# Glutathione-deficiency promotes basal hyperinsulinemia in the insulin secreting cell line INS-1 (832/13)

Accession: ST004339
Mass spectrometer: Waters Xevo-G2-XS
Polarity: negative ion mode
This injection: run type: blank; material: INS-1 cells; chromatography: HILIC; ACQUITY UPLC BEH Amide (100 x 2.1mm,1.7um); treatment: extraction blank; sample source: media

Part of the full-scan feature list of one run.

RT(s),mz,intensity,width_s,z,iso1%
6,256.962,4.5e4,3,-,-
8,232.922,9.5e4,5,-,-
9,232.925,9.9e4,4,-,-
18,256.962,4.4e4,15,-,-
18,255.232,2.3e5,5,-,-
19,232.922,9.3e4,2,-,-
20,255.235,2.2e5,1,-,-
21,248.973,1.1e5,1,-,-
21,387.156,8.0e4,2,1,19
21,398.937,1.8e5,2,1,4
22,239.068,3.0e5,1,1,9
23,346.974,2.3e6,2,1,6
23,368.976,1.9e6,1,1,4
23,280.983,5.9e5,1,1,4
23,347.314,5.1e4,1,-,-
23,421.226,1.2e6,2,1,15
23,226.018,6.0e4,2,-,-
23,421.433,4.7e4,1,-,-
23,222.076,4.5e4,1,-,-
24,187.006,1.9e6,1,1,7
24,293.180,1.5e6,2,1,11
24,321.211,1.7e5,1,-,-
24,337.204,1.6e5,2,1,14
24,395.261,7.8e4,2,1,20
24,307.195,6.7e4,2,1,13
24,107.049,5.5e4,2,1,6
24,187.255,4.5e4,1,-,-
24,279.163,1.1e5,2,1,11
24,265.149,3.1e6,2,1,15
24,309.172,3.2e5,2,1,11
24,465.305,1.2e5,2,1,25
25,969.558,8.7e4,1,1,54
25,558.258,7.1e4,2,1,23
25,474.287,2.8e6,2,1,14
25,473.500,7.2e5,2,1,22
25,473.783,1.8e5,2,-,-
25,473.611,1.8e5,1,-,-
25,474.791,1.4e5,2,-,-
25,474.689,1.3e5,2,-,-
25,457.250,1.3e5,2,1,28
25,239.068,1.7e5,2,1,9
25,425.258,8.0e4,2,1,16
25,209.084,5.4e4,2,1,8
26,397.226,2.3e5,2,1,15
26,367.229,6.9e4,3,1,18
26,250.144,9.8e5,2,1,13
26,365.140,7.5e4,3,-,-
26,469.284,5.7e4,1,1,21
26,342.200,4.6e4,2,1,5
27,339.205,5.2e6,2,-,-
27,340.203,2.4e6,2,-,-
27,339.385,6.5e5,2,-,-
27,341.201,6.3e5,2,-,-
27,226.018,1.8e5,2,-,-
27,441.252,1.3e5,2,1,17
27,687.376,1.0e5,2,1,36
27,340.539,9.6e4,2,-,-
27,407.187,7.7e4,2,1,19
27,326.189,4.0e6,2,-,-
27,327.184,2.1e6,2,1,5
27,325.366,1.9e6,2,1,33
27,325.601,4.6e5,2,-,-
27,326.518,2.0e5,2,-,-
27,673.358,1.9e5,2,1,35
27,417.210,1.9e5,1,1,17
27,327.514,1.2e5,2,-,-
27,249.148,7.1e4,1,-,-
27,328.700,5.3e4,2,-,-
27,325.190,7.6e6,2,-,-
27,311.173,6.3e6,3,-,-
27,183.013,8.6e5,2,1,8
27,312.342,5.7e5,2,1,25
27,311.575,3.3e5,1,-,-
27,659.343,2.2e5,2,1,31
27,393.171,8.0e4,3,1,17
27,119.049,5.5e4,2,1,7
27,277.145,5.2e4,2,-,-
27,312.173,3.6e6,2,-,-
27,311.347,1.4e6,2,-,-
27,313.167,1.2e6,2,1,6
27,645.329,1.5e5,2,1,33
27,197.027,1.4e5,2,1,8
27,485.279,7.6e4,2,1,21
28,298.157,1.9e6,2,-,-
28,297.327,5.6e5,2,-,-
28,299.153,5.2e5,2,1,6
28,298.469,7.0e4,2,-,-
28,631.310,6.6e4,2,1,33
28,314.168,6.5e4,3,-,-
28,337.185,6.2e4,3,1,16
28,379.156,4.6e4,2,1,17
28,1175.781,3.2e5,2,1,72
28,1173.766,5.6e4,2,1,79
28,323.170,1.9e5,3,1,15
28,549.275,1.3e5,2,1,26
28,283.139,7.2e4,2,-,-
28,969.612,5.6e4,2,1,59
29,915.602,8.4e5,1,1,47
29,913.587,1.7e5,1,1,56
29,937.584,6.4e4,2,1,52
29,641.092,6.1e4,2,1,22
29,543.056,5.2e4,2,1,29
29,359.128,5.0e4,2,1,21
29,564.342,5.0e4,2,1,32
29,251.097,6.7e5,2,-,-
29,559.088,1.6e5,2,1,28
29,461.053,1.4e5,2,1,26
29,309.154,1.2e5,3,1,16
29,252.098,6.1e4,2,-,-
29,485.067,7.5e5,1,1,20
29,273.127,2.9e5,2,2,23
29,303.200,1.3e5,4,1,16
29,379.050,1.1e5,1,1,23
29,295.136,1.0e5,3,1,15
29,477.084,1.0e5,2,1,29
30,403.066,1.7e6,2,-,-
30,593.300,1.6e5,2,1,26
30,264.067,1.4e5,1,-,-
30,405.065,1.3e5,2,-,-
30,387.032,1.2e5,2,1,24
30,227.004,8.8e4,1,-,-
30,403.268,6.6e4,1,-,-
30,305.032,4.1e5,2,1,15
30,165.040,1.1e5,2,-,-
30,233.153,9.7e4,1,-,-
30,655.423,1.2e6,1,1,29
30,321.061,6.2e5,2,1,18
30,297.046,1.2e5,2,-,-
30,313.078,1.1e5,1,1,25
30,208.097,8.9e4,3,1,13
30,677.406,7.4e4,2,1,36
30,275.168,7.1e4,4,1,15
30,402.134,5.0e4,3,-,-
31,329.046,4.3e6,1,1,15
31,343.171,1.9e6,1,1,20
31,653.406,2.1e5,1,1,35
31,309.039,1.4e5,1,-,-
31,211.132,1.1e5,2,-,-
31,388.516,1.1e5,1,-,-
31,329.376,8.9e4,1,-,-
31,365.023,7.1e4,1,-,-
31,373.044,6.3e4,1,-,-
31,375.049,6.0e4,1,-,-
31,388.157,5.0e6,2,1,28
31,223.029,2.3e6,2,-,-
31,224.027,4.1e5,2,-,-
31,637.323,1.9e5,2,1,28
31,82.953,1.5e5,3,-,-
31,372.160,8.5e4,2,-,-
31,84.950,5.1e4,3,-,-
31,374.246,5.3e6,2,1,30
31,248.044,4.9e5,2,-,-
31,239.059,4.5e5,2,1,3
31,149.009,4.1e5,2,-,-
31,227.038,1.8e5,2,-,-
31,194.083,1.3e5,2,-,-
31,420.248,1.3e5,2,1,23
31,158.060,1.0e5,2,1,10
31,299.027,6.1e4,2,-,-
31,222.156,5.4e4,3,-,-
32,359.165,9.2e4,2,1,22
32,349.144,6.1e4,3,1,22
32,355.194,5.6e4,2,1,19
33,284.267,2.8e6,3,1,8
33,681.351,2.1e5,2,-,-
33,282.251,6.6e4,2,-,-
33,351.251,6.2e4,2,-,-
33,365.267,5.6e4,3,-,-
33,311.297,5.5e4,3,1,21
33,256.237,2.8e6,3,1,8
33,283.435,6.4e5,2,-,-
33,301.217,2.2e5,1,1,16
33,341.179,2.0e5,3,1,14
33,256.525,6.5e4,1,-,-
33,255.235,7.3e6,4,-,-
33,297.243,1.1e6,2,1,14
33,337.193,6.1e4,1,-,-
33,207.138,5.5e4,2,1,13
33,597.394,4.5e4,2,1,36
34,195.140,9.7e5,1,1,10
34,239.128,6.1e5,1,-,-
34,227.201,2.4e5,2,1,12
34,725.380,2.0e5,2,1,33
34,389.235,1.8e5,2,-,-
34,417.268,1.2e5,4,1,23
34,132.995,1.1e5,3,-,-
34,511.355,6.7e4,2,1,26
34,300.088,5.7e4,2,1,17
34,165.040,3.5e5,1,1,11
34,149.009,2.8e5,2,-,-
34,327.166,1.6e5,2,1,16
34,199.006,2.2e5,2,1,8
34,329.046,1.9e5,2,-,-
34,138.019,8.9e4,2,-,-
34,144.045,5.1e4,2,1,11
35,299.259,8.4e5,1,1,13
35,207.011,4.0e5,2,1,10
35,769.406,1.4e5,2,-,-
35,415.251,4.9e4,1,-,-
35,121.029,2.9e5,1,1,6
35,185.154,5.2e4,2,1,10
35,185.026,1.0e5,2,1,8
35,813.438,8.1e4,2,1,34
35,323.130,4.8e4,1,-,-
36,171.137,3.7e5,2,1,8
36,371.060,6.9e4,2,1,19
36,332.169,5.4e4,2,1,22
36,197.038,7.2e4,1,1,9
37,311.296,1.7e5,2,1,16
37,305.246,9.8e4,3,1,16
37,285.272,5.7e5,2,1,3
37,357.151,5.6e5,2,1,19
37,395.245,3.9e5,1,1,18
37,303.232,3.6e5,1,1,14
37,285.441,1.3e5,2,-,-
37,329.250,6.7e4,1,1,19
37,327.232,6.4e4,1,1,17
37,283.270,1.1e7,2,-,-
37,281.250,5.4e6,3,-,-
37,279.235,5.0e6,2,1,12
37,283.432,1.5e6,2,-,-
37,589.517,4.6e5,2,1,30
37,269.249,3.5e5,3,1,16
37,284.577,2.2e5,2,1,24
37,587.500,1.5e5,2,1,32
37,585.486,1.4e5,2,1,33
37,351.252,8.9e4,3,1,18
37,368.241,7.2e4,2,1,18
37,393.227,4.6e4,1,1,23
38,256.237,3.1e6,4,-,-
38,561.485,3.6e5,3,1,28
38,559.468,6.1e4,3,1,29
39,557.455,7.1e4,3,1,32
39,277.216,4.4e5,4,1,13
39,258.243,4.9e4,3,-,-
39,340.208,4.5e4,3,-,-
40,255.392,1.5e6,3,-,-
40,256.391,5.8e5,3,-,-
40,533.456,5.7e5,2,1,25
40,257.241,4.2e5,3,1,10
40,255.601,3.8e5,3,-,-
40,253.217,3.6e5,3,1,12
40,256.529,9.5e4,2,-,-
40,257.382,8.3e4,3,-,-
40,323.222,1.3e5,3,1,14
40,337.235,4.8e4,3,1,18
40,241.216,5.0e5,2,1,12
40,195.023,6.1e4,2,1,12
40,165.066,5.9e4,2,-,-
41,505.422,1.4e5,2,1,28
41,225.187,1.6e5,2,-,-
41,227.201,3.3e6,2,1,19
42,357.151,6.3e5,2,1,19
42,213.186,2.1e5,2,1,12
42,349.144,4.9e4,2,1,23
42,199.171,1.8e6,1,1,9
42,297.243,1.3e6,2,1,14
42,278.182,5.9e4,1,-,-
42,373.144,4.7e4,2,1,26
42,185.154,1.7e5,1,1,10
42,341.269,5.4e4,1,1,20
43,171.137,7.4e5,1,1,8
43,243.115,1.2e5,1,-,-
43,379.155,1.2e5,2,1,23
43,197.038,7.7e4,2,1,14
43,313.238,5.7e4,3,-,-
43,419.254,5.6e4,2,1,21
43,270.215,5.2e4,2,-,-
43,299.259,6.8e5,2,1,13
43,144.111,6.1e5,3,-,-
43,209.129,2.9e5,1,-,-
43,143.382,1.0e5,3,-,-
43,391.225,5.0e4,2,-,-
43,293.176,7.9e6,2,1,18
43,157.122,1.1e6,1,1,7
43,609.342,4.8e5,1,1,29
43,293.488,1.8e5,2,-,-
43,305.188,9.9e4,2,1,15
43,207.138,5.8e4,3,1,15
44,236.104,5.8e6,2,1,13
44,221.156,4.3e6,2,-,-
44,353.050,2.8e6,1,1,15
44,220.146,9.8e5,2,-,-
44,222.156,5.0e5,2,-,-
44,192.114,2.1e5,2,1,13
44,236.385,1.3e5,1,-,-
44,195.112,1.2e5,1,-,-
44,497.167,1.2e5,2,1,27
44,177.092,1.1e5,2,1,13
44,459.273,9.8e4,2,1,26
44,221.424,8.8e4,1,-,-
44,475.319,8.0e4,1,1,25
44,205.122,7.3e4,2,1,16
44,482.294,7.0e4,1,1,31
44,519.148,6.8e4,2,1,24
44,375.031,6.7e4,2,1,20
44,263.139,6.1e4,1,-,-
44,235.133,6.1e4,1,-,-
44,218.094,4.6e4,2,-,-
44,143.108,7.3e6,3,-,-
44,248.079,6.3e5,2,2,23
44,241.073,1.8e5,2,-,-
44,255.088,7.7e4,3,-,-
44,400.226,7.3e4,2,-,-
44,434.210,3.6e5,1,1,30
44,315.254,1.9e5,2,1,17
44,180.066,1.2e5,2,-,-
44,148.040,5.4e4,3,-,-
44,467.130,5.3e4,2,1,28
46,154.946,1.2e5,4,-,-
46,172.958,1.0e5,4,-,-
46,76.969,6.7e4,4,-,-
46,94.980,1.7e5,4,-,-
48,255.232,4.6e5,5,-,-
48,255.235,4.8e5,4,-,-
50,311.168,6.3e4,73,-,-
50,171.138,7.2e4,3,1,10
53,157.122,4.9e5,3,1,7
55,255.235,3.8e5,11,-,-
56,225.111,4.6e4,17,1,13
57,143.108,2.7e6,5,1,11
57,309.205,3.2e5,3,1,13
57,211.094,4.9e4,6,-,-
65,293.176,6.7e5,4,1,14
65,236.104,2.3e5,3,1,13
65,221.156,1.6e5,4,-,-
65,220.146,4.9e4,4,-,-
68,80.916,2.0e5,12,-,-
68,78.917,1.4e5,12,-,-
71,255.235,2.5e5,7,-,-
72,115.076,6.7e4,4,1,7
74,122.974,5.4e4,57,-,-
74,171.102,8.6e4,13,1,9
76,255.235,2.2e5,3,-,-
79,255.235,2.2e5,14,-,-
86,353.049,7.5e4,12,1,18
86,232.922,6.4e4,2,-,-
87,138.056,6.3e4,8,-,-
87,166.049,3.1e5,8,1,7
98,232.925,3.1e5,7,-,-
99,242.174,2.3e5,6,1,12
99,256.962,9.2e4,7,-,-
99,214.913,5.8e4,7,-,-
99,154.946,1.1e5,8,-,-
100,254.908,4.5e4,6,-,-
109,121.029,1.0e5,22,1,7
113,213.077,6.6e4,117,-,-
118,232.925,5.8e4,6,-,-
119,498.289,5.9e4,16,-,-
123,232.922,5.6e4,3,-,-
126,232.925,5.4e4,3,-,-
128,212.074,7.3e5,117,-,-
129,242.174,4.5e4,5,1,12
133,255.235,7.1e4,3,-,-
134,232.925,6.2e4,10,-,-
142,255.232,5.4e4,15,1,15
142,118.041,1.8e5,17,-,-
146,232.925,5.9e4,3,-,-
147,201.025,4.9e4,30,-,-
147,232.922,6.5e4,5,1,14
151,196.993,4.8e4,48,1,13
153,172.958,1.0e5,42,-,-
159,312.099,3.6e5,5,-,-
159,311.094,1.8e5,5,-,-
159,314.095,9.0e4,5,-,-
159,313.093,5.5e4,5,-,-
162,498.288,4.7e4,3,1,24
167,528.308,4.8e4,5,1,26
167,508.339,2.7e5,4,1,19
167,580.310,4.4e4,5,1,26
168,558.329,3.1e5,5,1,20
169,556.312,2.1e5,5,1,21
169,506.324,1.9e5,5,-,-
170,376.078,1.0e5,6,1,13
171,554.301,2.5e5,4,1,22
171,504.308,2.7e5,4,1,20
172,530.301,2.0e5,4,1,19
172,480.308,1.8e5,4,1,20
176,198.954,1.5e5,38,-,-
177,258.922,1.2e5,5,-,-
178,558.329,7.1e4,2,1,25
178,508.339,6.4e4,2,1,21
179,506.324,5.0e4,2,1,20
179,556.314,4.8e4,2,1,24
181,554.298,6.7e4,2,1,25
181,504.308,6.6e4,2,1,22
181,530.300,5.6e4,2,1,22
181,480.308,5.2e4,2,1,22
190,206.081,5.4e4,3,1,10
197,245.092,1.1e5,2,1,12
198,411.105,4.2e5,6,1,15
199,375.130,1.1e5,6,1,16
199,224.104,6.6e4,2,1,10
199,352.131,8.6e4,3,1,17
201,128.890,1.2e5,28,1,9
201,255.088,5.3e4,6,1,13
201,132.885,4.7e4,28,-,-
202,448.308,8.2e5,2,1,24
202,130.888,1.4e5,28,-,-
203,240.193,1.5e5,2,-,-
